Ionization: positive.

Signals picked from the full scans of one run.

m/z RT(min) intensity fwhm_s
158.965 13.06 2.3e1 5
424.376 13.06 2.0e1 3
386.304 13.06 1.4e1 6
665.121 13.06 1.0e1 4
110.020 13.07 3.1e1 37
341.369 13.09 1.3e1 4
341.268 13.10 1.5e1 2
141.961 13.12 5.0e1 5
145.955 13.12 2.0e1 11
165.989 13.12 1.7e1 4
117.964 13.12 1.3e1 5
101.506 13.12 1.2e1 4
178.996 13.12 9.5e0 4
241.886 13.13 2.5e1 3
565.222 13.13 2.0e1 3
340.363 13.14 2.5e1 5
482.413 13.14 1.1e1 4
429.313 13.15 1.5e1 3
184.990 13.16 5.4e1 12
158.969 13.16 2.2e1 14
113.017 13.17 2.7e1 38
142.993 13.17 1.8e1 10
491.286 13.17 1.5e1 3
113.014 13.17 2.6e1 4
223.991 13.17 2.4e1 6
570.460 13.17 1.6e1 5
111.983 13.18 1.0e1 3
112.517 13.19 2.9e1 4
526.434 13.19 2.7e1 14
145.959 13.20 1.8e1 4
102.093 13.22 1.0e1 6
338.287 13.23 5.4e1 8
101.507 13.23 1.3e1 6
263.239 13.24 3.6e1 4
241.890 13.24 2.4e1 5
113.965 13.25 2.9e1 5
245.237 13.27 1.2e1 4
101.071 13.27 1.2e1 3
143.962 13.28 4.2e1 7
117.960 13.28 1.4e1 6
482.416 13.28 2.0e1 7
340.363 13.28 1.9e1 5
223.992 13.29 2.0e1 8
154.974 13.29 1.8e1 7
102.095 13.29 1.1e1 9
141.961 13.30 6.1e1 9
338.283 13.30 5.6e1 4
178.996 13.30 1.1e1 5
869.498 13.31 2.0e1 7
100.012 13.31 1.6e1 15
457.233 13.32 3.1e1 4
492.162 13.32 1.9e1 9
395.088 13.32 1.5e1 4
491.174 13.33 5.7e1 10
112.519 13.33 3.4e1 20
263.239 13.33 3.4e1 7
143.962 13.34 3.9e1 4
284.917 13.34 1.7e1 6
113.968 13.34 2.6e1 5
145.959 13.35 1.7e1 5
137.972 13.36 1.1e1 8
570.466 13.37 1.9e1 5
101.074 13.37 1.7e1 4
531.385 13.37 1.5e1 6
115.967 13.39 2.8e1 34
130.972 13.39 1.1e1 6
128.952 13.40 1.1e1 5
144.982 13.41 1.2e1 5
184.990 13.42 5.3e1 13
241.885 13.44 3.0e1 7
117.965 13.44 1.1e1 5
113.963 13.45 3.4e1 13
223.994 13.45 2.2e1 4
102.128 13.48 1.0e1 5
101.077 13.49 1.7e1 4
165.989 13.49 1.5e1 14
110.018 13.50 2.6e1 9
137.966 13.50 1.3e1 5
182.972 13.50 3.9e1 6
241.889 13.50 2.8e1 8
339.299 13.50 1.4e1 4
243.886 13.51 2.6e1 6
487.364 13.51 2.2e1 3
155.004 13.51 1.3e1 6
261.117 13.52 1.0e1 7
117.958 13.53 1.2e1 4
138.984 13.53 1.2e1 4
682.140 13.53 1.1e1 4
491.270 13.54 2.1e1 5
247.062 13.54 1.0e1 4
140.999 13.55 2.3e1 6
443.333 13.55 1.8e1 3
449.252 13.55 1.6e1 5
101.071 13.56 1.6e1 4
521.222 13.56 1.6e1 7
511.729 13.56 3.5e1 3
113.967 13.56 2.5e1 11
100.014 13.56 1.7e1 11
137.969 13.56 1.6e1 2
269.098 13.57 2.2e1 6
